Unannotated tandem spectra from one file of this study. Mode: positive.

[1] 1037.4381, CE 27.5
95.0497 8
105.0338 40
158.0965 2
276.1747 2
546.2477 9
668.2843 100

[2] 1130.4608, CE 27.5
392.1460 100
410.1568 24
433.1729 4

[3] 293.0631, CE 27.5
63.2914 3
69.8004 7
69.8042 6
81.3103 3
83.2195 3
94.3786 3
98.2275 6
103.9971 3
178.0366 3
250.5890 3
293.0628 100

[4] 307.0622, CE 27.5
119.0190 6
177.0092 12
183.0116 2
217.0408 3
219.0197 19
225.0086 2
243.0195 9
261.0302 100
262.0315 9
284.0461 3

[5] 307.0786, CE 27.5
70.0384 12
101.0086 12
113.0087 10
119.0188 10
131.0190 17
133.0342 6
143.0191 11
145.0342 16
155.0189 9
157.0341 19
161.0290 8
173.0294 12
175.0450 14
187.0461 5
221.0504 15
247.0660 27
265.0771 36
307.0775 100

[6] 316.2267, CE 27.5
58.0660 1
316.2264 100

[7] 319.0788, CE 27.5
56.9656 98
58.0659 33
62.0079 30
69.8908 96
77.9057 35
98.9759 67
119.0192 38
186.9923 51
205.0020 36
245.0642 100
259.0660 46
301.0462 33
301.0880 74

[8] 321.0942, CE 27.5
59.8962 27
95.0609 32
98.9759 41
111.0555 80
119.0194 59
123.0557 62
133.0348 38
141.0661 100
159.0499 58
159.0767 74
219.0178 33
261.0828 34
267.9555 29
279.0919 36
307.7168 33

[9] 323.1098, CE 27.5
57.0343 1
58.0659 1
70.0659 1
95.0808 1
98.9756 1
116.9860 1
121.0646 1
127.0756 1
162.0549 1
173.0702 1
177.0551 1
185.0421 1
219.0180 1
233.0661 1
237.0279 1
281.0545 2
291.0981 1
323.1097 100

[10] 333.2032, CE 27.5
58.0658 1
88.0761 1
98.9844 1
235.1307 1
242.2472 1
244.2889 1
251.1254 1
274.1169 1
302.0669 1
315.1917 1
333.2030 100

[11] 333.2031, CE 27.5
69.3228 2
98.9844 1
263.1242 1
333.2030 100

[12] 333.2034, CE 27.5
58.0659 1
69.9648 1
79.0545 1
88.0761 1
98.9844 1
116.1114 1
137.0234 1
166.0501 1
195.0989 1
242.2458 1
333.2030 100

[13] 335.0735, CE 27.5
65.0566 6
70.0452 11
98.9758 7
335.0727 100

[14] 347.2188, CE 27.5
55.0549 1
57.0706 1
58.0659 1
79.0548 1
81.0705 1
86.0967 1
88.0760 1
91.0547 1
93.0701 1
95.0858 1
105.0698 1
119.0853 1
234.1488 1
235.1517 1
236.1639 1
291.2146 2
292.2266 1
347.2186 100

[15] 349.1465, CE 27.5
58.0658 1
187.0940 7
349.1463 100

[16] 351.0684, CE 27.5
55.6350 5
69.7312 16
69.7346 6
96.3183 5
98.2340 6
130.6492 5
139.4881 5
351.0679 100

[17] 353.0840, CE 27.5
56.9655 7
69.0340 6
85.0288 7
97.0288 3
98.9760 5
127.0393 4
143.0189 5
172.9765 4
183.0500 6
190.9869 7
203.0395 3
208.9971 4
232.9964 6
245.0506 6
251.0072 4
263.0621 4
293.0545 4
353.0842 100

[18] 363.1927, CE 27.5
55.0550 80
57.0342 55
57.0704 38
67.0548 60
69.0704 52
74.9317 34
79.0547 96
81.0702 100
83.0858 48
93.0703 50
95.0858 70
99.0806 55
107.0856 69
109.0650 48
119.0856 58
133.1015 39

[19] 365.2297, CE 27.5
67.0554 2
69.0926 4
79.0554 2
81.0705 3
152.0433 2
208.1066 2
249.0793 2
291.0888 3
292.0604 3
320.0909 27
322.1067 3
333.1056 2
333.2030 100
334.2058 7
336.0861 14
350.1019 2
351.1091 3
365.2292 39

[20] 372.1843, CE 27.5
56.9655 7
128.9859 3
171.0328 2
185.0486 2
199.0641 5
203.0588 3
217.0746 5
237.0432 4
267.0909 2
280.0981 3
331.1572 24
349.1682 100
350.1719 6
367.1781 3
372.1824 7

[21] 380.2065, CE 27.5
58.0660 6
70.0659 2
81.0705 1
91.0545 2
105.0703 2
129.0698 1
143.0854 2
167.0859 2
181.1009 2
218.0812 5
316.1917 2
332.1851 13
344.1848 4
344.2224 2
362.1952 64
362.2318 5
363.1989 5
380.2036 100

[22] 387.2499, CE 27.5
58.0659 2
60.9309 1
67.0548 1
69.0704 1
70.0656 1
81.0705 2
119.0856 1
133.1010 1
196.8198 1
200.1008 1
280.9590 1
309.2442 1
356.0923 1
387.2500 100

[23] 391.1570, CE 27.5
58.0658 2
84.0810 1
85.0291 1
119.0190 1
120.0808 1
135.0806 2
137.0594 1
145.0342 1
149.0234 1
155.0183 1
161.0288 1
166.1223 1
185.0293 1
277.1132 1
361.1346 1
373.2223 1
374.2302 1
391.1557 100

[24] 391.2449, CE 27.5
57.0707 1
58.0658 1
69.9469 1
70.0658 1
81.0706 1
93.0703 1
95.0859 1
149.0234 1
285.2977 1
317.2075 1
328.3204 1
329.3221 1
391.2448 100

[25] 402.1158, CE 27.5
58.0659 1
69.8857 1
70.0658 2
72.0816 1
78.9934 1
84.0811 1
85.0287 2
86.0970 3
98.9762 2
126.0106 2
127.0390 1
137.0601 1
173.0616 1
196.2467 1
211.0746 2
232.0498 2
402.1150 100

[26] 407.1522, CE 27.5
56.9656 5
58.0659 3
98.9757 21
110.9754 4
116.9861 8
131.0016 4
158.9964 7
161.0119 4
177.0069 5
219.0172 12
237.0278 14
263.0436 12
281.0540 40
305.0536 8
323.0643 14
347.0644 9
390.2277 4
407.1514 100

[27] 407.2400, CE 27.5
58.0659 1
70.0657 1
88.0760 1
93.0701 1
95.0498 1
256.2643 1
295.1525 1
301.2918 1
309.1674 1
407.2399 100

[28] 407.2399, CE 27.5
84.0814 1
301.2934 1
333.2029 1
337.1620 1
407.2396 100

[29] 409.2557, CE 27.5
67.0548 1
69.0706 1
81.0704 1
93.0704 1
95.0861 1
105.0702 1
340.0146 1
409.2556 100

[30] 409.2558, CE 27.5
67.0547 1
69.0706 1
70.9398 1
81.0705 1
84.0811 1
91.0547 1
95.0862 1
109.0649 1
119.0858 1
129.0706 1
131.0850 1
295.3574 1
349.1699 1
367.1409 1
409.2554 100

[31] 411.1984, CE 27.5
70.0004 1
411.1982 100

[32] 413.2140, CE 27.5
59.0498 1
121.0650 1
339.1407 1
395.1960 1
413.2137 100

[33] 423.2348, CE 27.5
67.0546 1
170.0613 1
349.1970 1
423.2348 100

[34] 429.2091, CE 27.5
70.0658 1
84.0813 1
86.0969 1
105.0340 1
177.0555 1
203.0527 2
215.1405 1
249.1456 1
371.1674 1
429.2091 100

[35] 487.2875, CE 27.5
67.0549 1
81.0707 1
93.0702 1
159.1162 1
203.0528 1
259.0793 1
487.2870 100

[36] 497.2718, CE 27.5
55.0187 1
55.0550 1
67.0549 1
69.0341 1
79.0548 1
81.0704 1
85.0289 1
91.0549 1
93.0704 1
95.0859 1
105.0701 1
119.0858 1
131.0855 1
133.1012 1
152.0338 1
203.0531 1
497.2715 100

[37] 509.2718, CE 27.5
55.0188 1
55.0550 1
58.0660 1
60.9301 1
67.0549 1
69.9812 2
79.0547 1
81.0705 1
86.9441 1
91.0547 1
93.0702 1
105.0703 1
107.0858 1
109.1018 1
133.1017 1
135.1168 1
189.1115 1
509.2717 100

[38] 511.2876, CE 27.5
69.7734 1
81.0703 1
203.0532 1
511.2872 100

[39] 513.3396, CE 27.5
55.0186 1
55.0550 1
57.0706 1
70.0659 1
79.0550 1
81.0707 1
88.0763 1
91.0549 1
95.0861 1
102.0916 1
105.0701 1
122.0600 1
136.0758 1
176.1434 1
222.1492 2
256.2638 1
283.2640 1
513.3401 100

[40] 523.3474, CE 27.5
58.0659 42
67.0548 38
69.0707 95
79.0547 42
81.0704 56
85.0291 71
93.0703 50
95.0858 74
97.0288 49
105.0339 89
107.0859 59
109.1016 45
119.0854 45
133.1011 42
137.0958 43
165.0909 100
445.2758 92
463.2889 94

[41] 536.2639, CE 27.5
58.0665 1
95.0496 1
105.0338 8
105.0713 1
143.0865 1
155.0852 1
264.1756 1
282.1848 2
292.1702 2
299.0613 1
310.1797 4
312.1952 3
328.1903 12
416.2423 1
432.2168 3
450.2269 39
451.2314 1
536.2619 100

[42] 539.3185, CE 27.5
55.0550 1
57.0706 1
67.0549 2
69.0707 1
71.0863 1
79.0548 1
81.0705 2
83.0863 1
93.0702 1
95.0860 1
97.1016 1
105.0705 1
107.0858 1
119.0855 1
121.1015 1
131.0864 1
209.1173 2
539.3179 100

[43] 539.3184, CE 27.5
55.0550 1
67.0551 2
69.0705 1
79.0548 1
81.0704 2
83.0861 1
91.0545 1
93.0703 1
95.0495 1
95.0859 1
105.0703 1
107.0857 1
109.1013 1
119.0855 1
131.0854 1
145.1013 1
203.0526 1
539.3176 100

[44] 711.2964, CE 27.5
55.0549 1
61.0293 1
69.0341 1
79.0548 2
81.0339 2
81.0702 3
85.0287 2
91.0549 1
93.0703 2
97.0289 1
105.0698 1
145.1015 1
267.0890 1
301.0910 1
467.1871 2
639.2952 1
693.2992 2
711.2944 100

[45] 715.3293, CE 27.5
55.0550 1
67.0550 1
79.0549 1
81.0705 1
83.8848 1
91.0547 1
95.0860 1
98.9757 1
107.0862 1
109.0653 1
158.9966 1
177.0545 1
189.0074 1
229.1440 1
291.1975 1
293.9635 1
321.0483 1
715.3290 100

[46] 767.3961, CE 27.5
67.0548 1
73.0291 1
79.0548 1
81.0339 1
81.0706 1
91.0399 1
91.0549 1
93.0701 1
95.0859 1
105.0703 1
144.1864 1
263.8965 1
507.2332 1
514.6876 1
767.3958 100

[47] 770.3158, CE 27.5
77.0391 4
95.0496 21
105.0338 100
105.0698 2
157.0884 4
160.0754 5
173.0830 2
174.0913 3
193.1012 2
216.0928 3
219.1170 4
231.1169 2
290.1534 9
308.1636 3
318.1486 2
336.1581 3
648.2803 3
770.3153 86

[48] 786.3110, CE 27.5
67.0550 3
79.0549 3
91.0547 3
95.0496 24
105.0338 100
105.0698 4
160.0758 5
219.1167 4
278.1527 3
288.1382 6
290.1533 3
306.1483 7
352.1531 3
516.2012 5
638.2372 14
664.2737 8
726.2902 3
786.3073 55

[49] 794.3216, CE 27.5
65.0393 4
111.0445 3
121.0285 100
133.0887 3
134.0964 5
238.1218 3
266.1175 3
298.1436 7
436.1755 9
468.2011 5
496.1951 5
598.2265 7
630.2538 6
658.2479 6
702.2740 4
734.3021 6
762.2982 3
794.3214 70

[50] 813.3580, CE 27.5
86.0605 3
95.0496 15
105.0338 66
144.0807 3
157.0884 9
158.0967 3
160.0758 4
172.0759 4
173.0833 8
174.0913 7
288.1378 3
290.1534 5
300.1378 7
318.1478 7
361.1924 3
632.2845 9
754.3197 4
813.3565 100

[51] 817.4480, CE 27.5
67.0554 1
69.0708 1
81.0707 2
91.0553 1
93.0706 2
105.0703 1
257.2559 1
507.2403 2
514.5758 1
595.7401 1
786.3525 1
817.4493 100

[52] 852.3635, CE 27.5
65.0394 4
91.0548 3
105.0701 4
108.0813 3
111.0443 3
117.0701 2
121.0285 97
152.1066 3
191.0853 2
221.0966 2
233.0959 3
520.2333 3
552.2578 4
570.2694 6
714.3118 3
732.3223 3
792.3421 10
852.3631 100

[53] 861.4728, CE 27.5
61.0295 1
62.9128 1
69.0342 1
81.0704 1
85.0292 2
93.0704 2
97.0285 2
108.0788 1
127.0828 1
261.2234 1
394.9027 1
519.2954 2
861.4767 100

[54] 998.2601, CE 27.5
166.0496 13
306.0753 9
352.1181 10
476.1151 8
477.1320 10
530.0865 6
561.1035 7
576.1298 8
587.1212 8
589.1011 11
604.1233 32
636.1501 5
698.1898 8
725.1720 6
741.1695 15
757.2009 9
769.1647 65
801.1915 100

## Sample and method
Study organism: Aconitum carmichaelii
MS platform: Q Exactive
Data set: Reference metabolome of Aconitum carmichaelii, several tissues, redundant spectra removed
